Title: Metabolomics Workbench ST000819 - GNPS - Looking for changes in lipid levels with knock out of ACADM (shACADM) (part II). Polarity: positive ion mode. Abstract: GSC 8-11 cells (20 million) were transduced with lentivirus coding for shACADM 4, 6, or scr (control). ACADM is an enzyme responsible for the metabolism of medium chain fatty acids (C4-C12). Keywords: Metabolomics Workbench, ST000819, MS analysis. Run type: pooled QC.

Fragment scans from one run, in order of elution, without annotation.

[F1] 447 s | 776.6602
strong (>30%): 184.0733
medium (5-30%): 185.0755 186.0779 741.6036 733.5081 635.5352

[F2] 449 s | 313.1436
strong (>30%): 149.0241 91.0550 313.1464 205.0843 296.2301
medium (5-30%): 121.0351 123.1190 253.2203 296.1956 239.0744

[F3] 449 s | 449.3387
strong (>30%): 449.3350 419.3111 59.0632
medium (5-30%): 410.3085 262.2518 162.9459

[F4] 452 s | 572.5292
strong (>30%): 537.4858 572.5283
medium (5-30%): 313.2726 299.2596 555.4984
weak (<5%): 555.4139

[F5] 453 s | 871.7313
strong (>30%): 813.6841
medium (5-30%): 871.7318 184.0731

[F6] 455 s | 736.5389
strong (>30%): 736.5497 369.3532
medium (5-30%): 351.2115 719.5558 701.5457
weak (<5%): 74.0998 491.3925 161.1348 333.2106 719.5861

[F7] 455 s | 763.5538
strong (>30%): 184.0740 763.5438 101.1075
medium (5-30%): 185.0749

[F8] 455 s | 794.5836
strong (>30%): 787.6555 735.6107 132.1376 611.6140 184.0727
medium (5-30%): 610.6240 792.1169 735.4931 653.5909 495.3699

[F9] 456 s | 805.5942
strong (>30%): 805.5898
medium (5-30%): 386.2796 385.2721 421.3224 420.3167 143.1539
weak (<5%): 184.0727 664.5513 664.5778 508.2773

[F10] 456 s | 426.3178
strong (>30%): 426.3198
medium (5-30%): 264.2683 162.9465 417.3163 222.0177
weak (<5%): 404.3303 383.1624 240.0291 184.0707 104.1065

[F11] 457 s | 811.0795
strong (>30%): 751.5764 627.5839
medium (5-30%): 750.5704 626.5800
weak (<5%): 184.0742 752.5690

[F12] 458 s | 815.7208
strong (>30%): 184.0728 185.0762
medium (5-30%): 186.0774 797.6757
weak (<5%): 813.0771

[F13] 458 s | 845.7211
strong (>30%): 787.6678
medium (5-30%): 845.7211 184.0737

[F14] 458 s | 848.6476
strong (>30%): 848.6519
medium (5-30%): 790.6365 184.0733
weak (<5%): 789.5607 789.6704

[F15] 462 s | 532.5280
strong (>30%): 515.4133 532.5302 329.2153
medium (5-30%): 151.0964 143.0160
weak (<5%): 89.0610 115.0214

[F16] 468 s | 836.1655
strong (>30%): 776.5887 652.5994
medium (5-30%): 836.1688 777.5969 653.5969
weak (<5%): 653.6176

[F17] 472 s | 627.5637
strong (>30%): 627.5580
medium (5-30%): 59.0650 592.5261 328.2525 494.4247
weak (<5%): 339.2924 522.4597 438.3604 383.3063 592.5515

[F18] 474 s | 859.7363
strong (>30%): 801.6836
medium (5-30%): 859.7358 184.0729

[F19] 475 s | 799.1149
strong (>30%): 577.5253 313.2796 184.0694
medium (5-30%): 739.5798 493.3947 739.5587

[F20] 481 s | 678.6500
strong (>30%): 678.6494
medium (5-30%): 59.0638
weak (<5%): 379.2794 381.2946 601.5132 602.5833 580.5302 381.3106 643.5150 489.3995

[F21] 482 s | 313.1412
strong (>30%): 149.0230 91.0561 313.1439
medium (5-30%): 205.0875 296.2294 212.1333 296.1962 295.2005 83.0881
weak (<5%): 295.2251

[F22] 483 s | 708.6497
strong (>30%): 708.6463 88.1141
weak (<5%): 603.5944 88.0781 663.4441 621.6008 690.6377 262.2513 691.5870 621.6328

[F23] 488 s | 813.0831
strong (>30%): 184.0729 810.5769 185.0745
medium (5-30%): 786.5968 750.5522 809.6489 810.6062

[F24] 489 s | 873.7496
strong (>30%): 815.6971
medium (5-30%): 873.7497 184.0732

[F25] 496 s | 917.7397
strong (>30%): 917.7408
medium (5-30%): 830.7172
weak (<5%): 829.7081 184.0724 835.6860 59.0641 857.6617 882.7289 858.6082 786.6249

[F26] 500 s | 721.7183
strong (>30%): 721.7175
medium (5-30%): 370.3487 604.6011 88.1148 580.5392 369.3478 630.6099 686.5573 634.6047 59.0633

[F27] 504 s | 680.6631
strong (>30%): 680.6622
medium (5-30%): 59.0641 663.4541 381.2988 383.3151
weak (<5%): 463.3797 604.6034 519.4373 607.3901 369.3498

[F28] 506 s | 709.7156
strong (>30%): 709.7137
medium (5-30%): 88.1137 604.5987 622.6115
weak (<5%): 264.2682 586.5908 236.2340

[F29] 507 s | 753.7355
strong (>30%): 132.1382 753.7394
medium (5-30%): 671.6140

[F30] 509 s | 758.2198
strong (>30%): 758.2195
medium (5-30%): 281.0514 503.1062 429.0883 341.0172 415.0341
weak (<5%): 355.0696 221.0850 147.0656 207.0314

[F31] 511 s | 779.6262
strong (>30%): 779.6276 132.1379
medium (5-30%): 744.6243
weak (<5%): 59.0635 743.4627 762.6370 118.1253

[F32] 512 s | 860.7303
strong (>30%): 825.6932 860.7219
medium (5-30%): 571.4720 547.4731 597.4861
weak (<5%): 807.6837 476.3795 545.4570 385.2758 548.4763

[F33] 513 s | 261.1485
strong (>30%): 98.9753 159.0341 99.9796 140.0035 244.1138
medium (5-30%): 141.0049 201.0224 226.1480 158.9983 226.1897

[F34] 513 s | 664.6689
strong (>30%): 646.6395
medium (5-30%): 278.2822 279.2839 280.2903 59.0634 629.5343 647.6652 628.6294 369.3516
weak (<5%): 647.5471

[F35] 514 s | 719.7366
strong (>30%): 719.7371
medium (5-30%): 88.1142 632.6278 370.3514 369.3536 702.5461 684.5341 575.4382
weak (<5%): 340.2936 282.2803

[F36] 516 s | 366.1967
strong (>30%): 279.0925 88.1144
medium (5-30%): 201.0463 349.2970
weak (<5%): 296.9208

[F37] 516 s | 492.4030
strong (>30%): 102.1279 492.4031 475.2963 363.1687
medium (5-30%): 419.2384 307.1120 88.1140
weak (<5%): 325.2230 391.2841

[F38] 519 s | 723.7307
strong (>30%): 723.7311 370.3549 88.1136 369.3509
medium (5-30%): 618.6179 636.6284 688.5754
weak (<5%): 706.5823 264.2668 670.5627

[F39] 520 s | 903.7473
strong (>30%): 903.7438
medium (5-30%): 630.4785 606.4791 576.5050 629.4744 886.7136 575.4996 605.4758
weak (<5%): 868.7073 293.2110

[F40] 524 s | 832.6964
strong (>30%): 832.7013 815.6734
medium (5-30%): 797.6666 397.3828 533.4215 577.5211 615.4965 521.4609 559.4400 535.4384

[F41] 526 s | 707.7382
strong (>30%): 707.7334
medium (5-30%): 88.1136 620.6382
weak (<5%): 690.6551 690.7310 429.3731 608.6515 370.3607 672.6102 468.4113

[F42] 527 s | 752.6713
strong (>30%): 752.6694
medium (5-30%): 88.1134 549.4835
weak (<5%): 735.5454 132.1394 102.1289 633.6378 717.5901 632.6254 495.4425

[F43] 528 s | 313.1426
strong (>30%): 149.0232 91.0553 313.1460
medium (5-30%): 205.0855 296.2252 295.2032 239.0684 278.2174 277.2198 296.1978

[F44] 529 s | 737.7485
strong (>30%): 737.7444 88.1136 632.6307
medium (5-30%): 650.6407 264.2664
weak (<5%): 614.6224

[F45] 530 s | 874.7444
strong (>30%): 839.7064 874.7369
medium (5-30%): 597.4852 561.4830 559.4698
weak (<5%): 599.5037 821.6993 787.5981 770.5861

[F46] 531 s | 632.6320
strong (>30%): 632.6298 264.2676
medium (5-30%): 614.6205 282.2783 252.2677
weak (<5%): 602.6206 368.3880

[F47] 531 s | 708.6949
strong (>30%): 708.6902
medium (5-30%): 59.0643 575.5000 411.3454 435.3445 632.6311 409.3297
weak (<5%): 603.5305 650.6396 463.3778

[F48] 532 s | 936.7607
strong (>30%): 901.7254 936.7567 599.5031
medium (5-30%): 601.5175 575.5009 621.4867 573.4854
weak (<5%): 619.4686 645.4834 623.5015

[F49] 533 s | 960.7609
strong (>30%): 960.7606 925.7259
medium (5-30%): 599.5032 623.4984 625.5179 621.4827
weak (<5%): 645.4864 597.4866 337.2736 942.7507

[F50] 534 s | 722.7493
strong (>30%): 722.7543 369.3497
medium (5-30%): 59.0634 88.1136 635.6527 705.4945 607.5620 425.3615 425.3151 705.6218

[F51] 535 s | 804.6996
strong (>30%): 804.6948
medium (5-30%): 88.1137 601.5138 573.4866
weak (<5%): 413.2622 547.4627 493.4295 575.4965 414.2680 118.1256

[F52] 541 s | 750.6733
strong (>30%): 750.6704 88.1143
weak (<5%): 369.3490 709.3692

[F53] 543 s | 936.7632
strong (>30%): 936.7559 901.7260 575.5024
medium (5-30%): 599.5046 621.4856 645.4856 919.7340 601.5162 309.2205
weak (<5%): 573.4860

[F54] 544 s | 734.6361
strong (>30%): 734.6327
medium (5-30%): 575.4995 369.3526 716.6218 461.3620 437.3601
weak (<5%): 549.4884 435.3450 467.4037 371.3564

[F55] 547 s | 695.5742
strong (>30%): 695.5826 369.3523
medium (5-30%): 580.5351 327.2409
weak (<5%): 309.2414

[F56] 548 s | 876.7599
strong (>30%): 876.7513 841.7234
medium (5-30%): 563.5010 585.4886 823.7098 573.4844 599.4960 859.7300 571.4713
weak (<5%): 559.4719

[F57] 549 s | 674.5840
strong (>30%): 639.6199
medium (5-30%): 359.3448
weak (<5%): 371.3561

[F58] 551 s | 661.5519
strong (>30%): 369.3479 643.6390 661.5563
medium (5-30%): 292.2993 293.2113 293.3039 279.2830
weak (<5%): 280.2995 161.1313 362.3611

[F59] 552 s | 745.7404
strong (>30%): 745.7390 88.1134
medium (5-30%): 687.5613
weak (<5%): 88.0768 727.6242 687.5823

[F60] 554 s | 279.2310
strong (>30%): 149.0231 98.9767 201.0467 279.2319 159.0328 158.9963
medium (5-30%): 219.0535 205.0854 81.0711 219.0919
